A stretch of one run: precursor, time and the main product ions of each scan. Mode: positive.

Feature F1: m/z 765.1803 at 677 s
{"productMz": [226.959,239.096,240.107,299.058,301.056,354.994,361.019,418.041,763.175,765.172],
 "y": [83,55,48,117,108,48,53,49,999,509]}

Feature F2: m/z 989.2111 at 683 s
{"productMz": [301.061,356.060,360.020,371.100,855.730,856.751,987.215,989.214],
 "y": [49,91,53,76,58,47,999,807]}

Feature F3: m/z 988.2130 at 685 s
{"productMz": [167.060,355.055,356.043,356.085,357.060,373.092,430.919,431.084,446.121,988.221],
 "y": [73,235,86,100,99,125,95,72,78,999]}

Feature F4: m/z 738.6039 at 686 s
{"productMz": [226.956,465.219,670.422,670.535,670.612,671.611,672.514,672.619,674.569,735.507],
 "y": [55,43,59,213,999,595,46,202,63,48]}

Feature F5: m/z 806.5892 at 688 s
{"productMz": [226.955,670.606,671.541,671.618,672.629,673.627],
 "y": [47,999,156,509,129,58]}

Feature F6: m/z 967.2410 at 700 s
{"productMz": [371.099,543.084,881.757,883.780,896.740,897.742,965.216,967.241],
 "y": [63,55,71,56,90,102,157,999]}

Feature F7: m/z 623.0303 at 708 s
{"productMz": [125.955,158.958,167.999,298.171,301.137,413.974,415.978,475.986,477.982,540.002],
 "y": [346,292,389,303,696,575,451,295,408,999]}

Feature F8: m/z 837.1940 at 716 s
{"productMz": [167.056,239.094,240.099,299.058,300.050,301.061,355.065,356.065,357.065,837.202],
 "y": [79,147,98,148,79,128,187,193,119,999]}

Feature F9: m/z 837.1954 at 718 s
{"productMz": [167.057,239.097,240.095,299.061,300.060,301.056,355.067,356.068,357.065,837.195],
 "y": [37,95,50,74,66,39,90,82,69,999]}

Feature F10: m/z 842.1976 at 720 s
{"productMz": [838.199,839.193,840.024,840.195,842.190],
 "y": [558,999,48,795,152]}

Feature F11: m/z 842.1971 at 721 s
{"productMz": [838.197,839.194,840.030,840.194,842.197],
 "y": [512,999,45,804,219]}

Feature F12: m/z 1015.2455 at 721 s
{"productMz": [158.957,205.101,270.974,300.051,599.501,881.562,881.750,882.767,883.765,1015.254],
 "y": [60,59,75,74,136,65,584,238,79,999]}

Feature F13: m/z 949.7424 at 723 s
{"productMz": [132.104,226.956,577.516,599.502,881.762,882.613,882.695,882.752,883.756,884.800],
 "y": [113,79,135,95,999,118,277,594,118,77]}

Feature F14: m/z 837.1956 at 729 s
{"productMz": [158.966,167.055,226.950,299.060,300.060,355.069,356.066,357.060,362.926,837.196],
 "y": [27,36,152,53,28,46,27,26,30,999]}

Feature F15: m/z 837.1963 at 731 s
{"productMz": [158.967,184.076,226.951,239.095,294.937,362.925,430.913,652.590,653.605,837.195],
 "y": [45,38,290,25,47,84,67,31,24,999]}

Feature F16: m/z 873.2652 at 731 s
{"productMz": [158.963,184.073,200.913,200.954,226.951,239.099,294.936,362.919,430.908,447.915],
 "y": [359,114,101,153,999,116,217,264,424,111]}

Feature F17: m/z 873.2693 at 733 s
{"productMz": [158.965,200.953,226.952,294.935,336.935,362.929,430.915,498.898,560.263,702.862],
 "y": [241,147,999,114,94,282,356,106,98,81]}

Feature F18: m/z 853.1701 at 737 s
{"productMz": [146.987,158.969,200.955,226.955,306.899,336.929,362.916,378.914,442.863,853.173],
 "y": [77,114,133,407,97,97,101,91,81,999]}

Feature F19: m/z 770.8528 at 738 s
{"productMz": [158.943,158.964,184.073,226.878,226.951,296.858,362.871,362.926,430.905,713.441],
 "y": [72,170,317,57,999,87,63,219,59,58]}

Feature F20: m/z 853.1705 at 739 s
{"productMz": [158.964,184.070,204.086,226.952,228.945,306.894,378.899,442.874,791.615,853.173],
 "y": [242,245,68,445,100,107,88,67,68,999]}

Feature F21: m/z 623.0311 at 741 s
{"productMz": [331.953,393.975,415.969,455.984,475.994,477.991,540.006,541.011,558.013,623.034],
 "y": [150,271,166,182,229,450,806,139,319,999]}

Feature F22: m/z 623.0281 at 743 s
{"productMz": [331.945,393.972,413.979,415.973,455.987,475.993,477.992,540.007,558.020,623.031],
 "y": [121,194,168,209,212,223,398,802,354,999]}

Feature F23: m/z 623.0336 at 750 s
{"productMz": [331.955,393.969,413.973,415.973,455.986,475.993,477.989,540.003,558.017,623.034],
 "y": [167,233,154,140,203,202,365,999,310,875]}

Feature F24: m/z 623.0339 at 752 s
{"productMz": [301.142,393.970,413.975,415.973,455.990,475.991,477.988,540.006,558.016,623.034],
 "y": [108,224,122,139,234,262,395,999,302,986]}

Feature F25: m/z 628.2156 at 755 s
{"productMz": [301.141,302.099,302.141,349.058,350.064],
 "y": [999,56,169,210,48]}

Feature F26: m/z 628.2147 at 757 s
{"productMz": [301.139,302.144,349.062,350.059],
 "y": [999,216,130,56]}

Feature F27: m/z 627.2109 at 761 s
{"productMz": [301.140,302.144,349.060],
 "y": [999,153,114]}

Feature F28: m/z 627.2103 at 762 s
{"productMz": [301.141,302.142,349.061,624.040],
 "y": [999,147,138,55]}

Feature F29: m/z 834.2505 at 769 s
{"productMz": [167.057,225.040,239.088,299.061,300.057,301.056,355.064,356.064,359.028,373.082],
 "y": [225,255,478,797,234,245,999,235,299,229]}

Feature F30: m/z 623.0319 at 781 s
{"productMz": [327.078,393.969,413.977,415.971,455.985,475.994,477.989,540.006,558.016,623.031],
 "y": [283,258,184,154,233,248,373,999,363,883]}

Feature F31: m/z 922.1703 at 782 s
{"productMz": [301.140,302.145,644.002],
 "y": [999,131,42]}

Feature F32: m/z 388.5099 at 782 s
{"productMz": [149.023,251.028,302.141,306.047,327.023,327.073,328.077,329.086,349.051,367.079],
 "y": [56,75,75,55,105,999,305,62,91,71]}

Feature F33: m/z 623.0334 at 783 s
{"productMz": [327.078,393.970,413.975,455.982,475.993,477.989,540.006,541.009,558.018,623.031],
 "y": [279,245,168,184,219,430,999,153,382,856]}

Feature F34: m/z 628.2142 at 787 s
{"productMz": [301.088,301.140,302.146,349.062],
 "y": [70,999,173,133]}

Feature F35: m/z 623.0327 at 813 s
{"productMz": [327.077,393.968,413.978,415.973,455.986,475.995,477.989,540.006,558.017,623.031],
 "y": [194,214,188,172,188,244,376,999,333,933]}

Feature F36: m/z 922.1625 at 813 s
{"productMz": [301.140,302.140,644.004],
 "y": [999,202,55]}

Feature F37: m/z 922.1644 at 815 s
{"productMz": [301.056,301.140,302.145,644.004],
 "y": [47,999,182,54]}

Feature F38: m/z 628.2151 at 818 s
{"productMz": [301.066,301.139,302.145,349.063],
 "y": [50,999,203,103]}

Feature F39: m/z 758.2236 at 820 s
{"productMz": [167.052,225.046,239.094,299.061,300.064,355.067,359.029,360.025,415.035,429.081],
 "y": [269,166,431,999,213,236,430,245,277,161]}

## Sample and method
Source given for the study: animalia
Mass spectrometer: maXis
Preparation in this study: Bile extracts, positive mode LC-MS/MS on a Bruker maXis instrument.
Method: positive mode LC-MS/MS, maXis
Material: bile
Data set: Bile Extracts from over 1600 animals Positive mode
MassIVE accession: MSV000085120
